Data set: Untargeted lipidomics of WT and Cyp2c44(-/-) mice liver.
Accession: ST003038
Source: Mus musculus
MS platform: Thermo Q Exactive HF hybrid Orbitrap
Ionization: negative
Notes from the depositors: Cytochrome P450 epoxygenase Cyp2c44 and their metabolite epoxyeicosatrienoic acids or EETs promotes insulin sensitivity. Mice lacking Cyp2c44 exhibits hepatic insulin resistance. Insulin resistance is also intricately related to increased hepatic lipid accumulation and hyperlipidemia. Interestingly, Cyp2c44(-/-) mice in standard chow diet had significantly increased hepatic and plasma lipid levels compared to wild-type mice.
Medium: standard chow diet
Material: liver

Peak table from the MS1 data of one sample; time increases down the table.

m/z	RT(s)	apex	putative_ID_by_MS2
459.2887	404	2.4e6
567.4634	404	2.0e6	C34H63O6-
351.2552	404	1.6e6	C21H35O4-
325.2759	405	5.1e6
874.5473	405	1.7e6
551.3304	406	2.6e6
561.3584	406	2.3e6	C28H53N2O7S-
577.3454	408	5.4e6
587.3741	408	3.5e6
604.3643	408	1.8e6
494.3262	410	8.5e6	LPE 19:0, C24H50NO7P [M-H]-
466.3310	410	2.6e6
477.3053	410	1.4e6
786.4944	412	6.8e6	C41H73NO11P-
463.2902	413	2.3e6
299.2602	413	2.3e6	C18H35O3-
394.3335	414	2.0e6	C24H44NO3-
331.2654	415	1.2e7
463.3440	415	3.5e6	C28H47O5-
305.2497	415	2.8e6
497.4223	415	1.4e6	C30H57O5-
431.1909	415	1.4e6
353.2708	417	2.5e6	C21H37O4-
423.3854	418	8.7e6
481.4271	418	5.5e6	C30H57O4-
834.5515	418	2.5e6
735.3765	419	1.8e6
469.3177	420	5.2e6	C26H45O7-
341.3068	420	2.2e6	C21H41O3-
681.4026	420	1.5e6
453.3234	420	1.5e6
405.3019	420	1.4e6	C25H41O4-
495.4427	421	4.3e6	C31H59O4-
255.2332	422	3.6e7
357.2807	422	2.7e7
453.3956	422	2.2e7	C28H53O4-
301.2392	422	5.0e6	C17H33O4-
537.4532	422	3.2e6
339.2547	422	2.8e6	C20H35O4-
355.1591	422	2.4e6
403.2863	422	1.4e6	C25H39O4-
596.3935	423	1.7e7	LPC 20:0, C28H58NO7P [M+HCOO]-
493.4268	423	7.0e6	C31H57O4-
537.4893	423	3.9e6
551.4687	423	2.2e6	C34H63O5-
511.4377	423	2.1e6	C31H59O5-
609.5099	423	1.5e6
462.3266	424	1.8e6
832.5364	424	1.7e6
649.4321	424	1.7e6
665.4272	424	1.5e6
281.2490	426	1.6e8
563.5044	426	3.7e7	C36H67O4-
327.2548	426	1.8e7	C19H35O4-
491.3205	426	5.0e6
794.4989	426	3.1e6
355.3225	426	2.0e6
601.4117	426	1.6e6
497.4589	426	1.6e6
813.4724	426	1.5e6	PG 40:10, C46H71O10P [M-H]-
858.5517	426	1.4e6
525.4534	426	1.4e6	C32H61O5-
465.3046	427	1.0e9
381.1745	427	3.7e6
299.2597	427	1.4e6	C18H35O3-
468.3037	428	1.1e7
462.8219	428	4.0e6
533.2917	428	2.0e6
437.4008	428	1.8e6
508.3413	430	7.1e6
863.4874	430	1.4e6
341.2706	431	7.4e6	C20H37O4-
467.4109	432	5.8e6
551.4692	432	4.4e6	C34H63O5-
307.2653	432	2.5e6
762.5363	432	2.0e6
355.3228	432	1.6e6	C22H43O3-
393.2789	434	1.4e7
736.5205	434	1.1e7
839.4886	435	2.2e7	PG 42:11, C48H73O10P [M-H]-
467.3208	437	2.3e6
866.5560	438	3.5e6	C47H81NO11P-
479.3209	438	2.5e6	C28H47O4S-
882.5523	438	2.0e6
923.5074	439	5.4e6	C45H81O15P2-
815.4890	439	4.6e6
922.6047	439	1.6e6
834.5522	441	4.3e6	C43H81NO12P-
576.4305	442	4.1e6
620.4566	443	2.6e6
615.4047	443	1.4e6
865.5037	444	1.6e8
589.3894	444	2.2e6	C30H57N2O7S-
521.4579	444	1.4e6
816.5407	445	1.6e6	C43H79NO11P-
508.3563	445	1.6e6
860.5677	446	6.3e6
818.5567	449	4.7e6
494.3621	449	2.3e6	C25H53NO6P-
523.4738	450	3.5e6	C33H63O4-
844.5711	450	1.6e6
867.5189	451	2.1e7	PG 44:11, C50H77O10P [M-H]-
841.5040	451	1.7e7	PG 42:10, C48H75O10P [M-H]-
465.4317	451	9.5e6
791.4883	451	5.9e6	PG 38:7, C44H73O10P [M-H]-
917.5408	451	1.6e6	C47H83O15P [M-H]-
535.4739	452	2.5e6	C34H63O4-
537.4898	452	1.8e6
816.5414	453	1.9e6
495.4426	454	6.5e6	C31H59O4-
588.4308	454	2.7e6
605.4062	454	1.9e6	C35H57O8-
817.5042	455	5.5e7
546.4205	455	1.8e6
624.4251	457	3.8e6
874.5826	457	2.0e6
590.4464	459	7.7e7
764.5518	459	5.5e6
879.5040	459	1.8e6	PI 38:7, C47H77O13P [M-H]-
867.5194	460	5.0e7	PG 44:11, C50H77O10P [M-H]-
843.5196	460	4.3e7	PG 42:9, C48H77O10P [M-H]-
634.4724	460	1.3e7
479.4475	460	4.2e6
479.3570	460	4.1e6
901.5458	460	4.1e6
593.5156	460	4.0e6	C37H69O5-
651.4483	460	3.6e6
917.5408	460	2.2e6	C47H83O15P [M-H]-
665.4276	460	2.0e6
865.5036	460	2.0e6
667.4430	460	1.8e6
782.4778	460	1.7e6	PE 40:10, C45H70NO8P [M-H]-
558.4202	460	1.5e6
793.5041	461	4.4e7	PG 38:6, C44H75O10P [M-H]-
309.2809	461	2.8e7
819.5185	461	2.7e7	PG 40:7, C46H77O10P [M-H]-
283.2648	461	2.4e7	C18H35O2-
616.4617	461	1.0e7
743.4878	461	9.2e6	PG 34:3, C40H73O10P [M-H]-
866.5565	461	6.7e6
355.2863	461	4.0e6	C21H39O4-
383.3539	461	3.6e6	C24H47O3-
329.2706	461	3.6e6
383.1904	461	3.2e6
806.5053	461	2.4e6
632.4567	461	2.4e6	C34H66NO7S-
576.4308	461	1.9e6
231.9319	461	1.8e6
481.4638	461	1.6e6
929.5197	461	1.5e6
602.4463	462	4.0e7
509.4580	462	5.7e6	C32H61O4-
896.5452	462	5.1e6	PC 42:11, C50H78NO8P [M+HCOO]-
842.5567	462	5.1e6
814.5035	462	2.7e6
892.5724	462	1.6e6	C49H83NO11P-
560.4357	463	4.5e7	C31H62NO5S-
854.4991	463	1.3e7
572.4357	463	8.3e6
826.5620	463	3.5e6
699.4331	464	7.2e6
683.4380	464	5.8e6	C37H63O11-
778.5042	465	6.5e6
604.4617	466	6.8e7
769.5038	466	5.9e6	PG 36:4, C42H75O10P [M-H]-
804.5199	466	4.8e6
870.5389	466	2.4e6
862.5831	466	2.0e6
818.5564	466	1.5e6
754.5040	466	1.5e6	C41H74NO9P [M-H]-
846.5869	466	1.4e6
872.5461	467	1.1e7	PC 40:9, C48H78NO8P [M+HCOO]-
808.4937	467	6.2e6	PE 42:11, C47H72NO8P [M-H]-
780.5180	467	2.7e6
633.4371	467	2.4e6
536.3885	467	2.4e6
806.5340	467	2.0e6
565.5204	467	1.4e6	C36H69O4-
901.5459	469	4.0e6
905.5197	469	3.6e6	PI 40:8, C49H79O13P [M-H]-
922.5615	470	9.9e6	PC 44:12, C52H80NO8P [M+HCOO]-
830.4985	471	7.6e6	PS 40:8, C46H74NO10P [M-H]-
819.5196	472	4.6e7	PG 40:7, C46H77O10P [M-H]-
574.4511	472	4.3e7
842.5562	472	3.1e6	C45H81NO11P-
866.5563	472	2.6e6	C47H81NO11P-
681.4222	472	2.4e6
758.4770	472	1.7e6	PE 38:8, C43H70NO8P [M-H]-
643.4365	472	1.5e6
784.4936	473	1.9e7	PE 40:9, C45H72NO8P [M-H]-
794.5015	473	1.8e6
845.5348	473	1.4e6
618.4771	474	2.1e7
834.5092	475	9.2e6	PE 44:12, C49H74NO8P [M-H]-
881.5194	475	7.9e6	PI 38:6, C47H79O13P [M-H]-
798.5304	475	7.2e6
565.5205	475	2.3e6
806.4982	475	2.3e6
832.5066	475	1.8e6
898.5614	477	2.9e7	PC 42:10, C50H80NO8P [M+HCOO]-
